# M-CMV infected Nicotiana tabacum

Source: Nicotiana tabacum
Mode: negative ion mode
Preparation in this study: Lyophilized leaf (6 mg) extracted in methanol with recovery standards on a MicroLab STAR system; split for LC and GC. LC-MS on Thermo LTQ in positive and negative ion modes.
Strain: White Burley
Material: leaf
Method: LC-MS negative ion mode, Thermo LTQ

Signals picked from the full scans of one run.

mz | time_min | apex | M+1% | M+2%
252.2 | 1.15 | 6.6e2 | - | -
305.1 | 1.15 | 5.9e2 | - | -
325.2 | 1.16 | 7.2e2 | - | -
405.1 | 1.16 | 4.8e3 | 14 | 7
267.1 | 1.16 | 2.2e3 | - | -
365.1 | 1.16 | 2.1e3 | 14 | 25
216.2 | 1.16 | 1.4e3 | - | -
269.1 | 1.16 | 1.2e3 | - | -
404.1 | 1.16 | 1.1e3 | - | -
473.1 | 1.16 | 9.4e2 | 44 | -
173.1 | 1.17 | 3.7e3 | - | -
437.0 | 1.17 | 2.9e3 | 21 | -
172.1 | 1.17 | 2.4e3 | - | -
465.9 | 1.17 | 2.3e3 | - | -
261.0 | 1.17 | 1.5e3 | 29 | -
317.8 | 1.17 | 1.4e3 | - | -
313.0 | 1.17 | 1.4e3 | - | -
303.2 | 1.17 | 1.2e3 | - | -
358.1 | 1.17 | 1.0e3 | - | -
317.1 | 1.17 | 9.0e2 | - | -
295.0 | 1.17 | 7.4e2 | - | -
253.4 | 1.17 | 7.3e2 | - | -
359.2 | 1.17 | 5.6e2 | - | -
435.8 | 1.17 | 5.4e2 | - | -
465.0 | 1.17 | 5.2e2 | - | -
281.0 | 1.18 | 3.9e3 | 23 | -
302.0 | 1.18 | 2.5e3 | - | -
280.0 | 1.18 | 1.7e3 | - | -
258.0 | 1.18 | 7.6e2 | - | -
514.0 | 1.18 | 7.5e2 | - | -
371.9 | 1.18 | 6.6e2 | - | -
240.0 | 1.18 | 6.3e2 | - | -
274.0 | 1.18 | 6.0e2 | - | -
301.1 | 1.18 | 5.9e2 | - | -
236.1 | 1.19 | 8.0e2 | - | -
237.9 | 1.19 | 7.1e2 | - | -
196.1 | 1.19 | 6.3e2 | - | -
225.9 | 1.21 | 2.4e3 | - | -
286.0 | 1.21 | 9.9e2 | - | -
285.6 | 1.22 | 8.9e2 | - | -
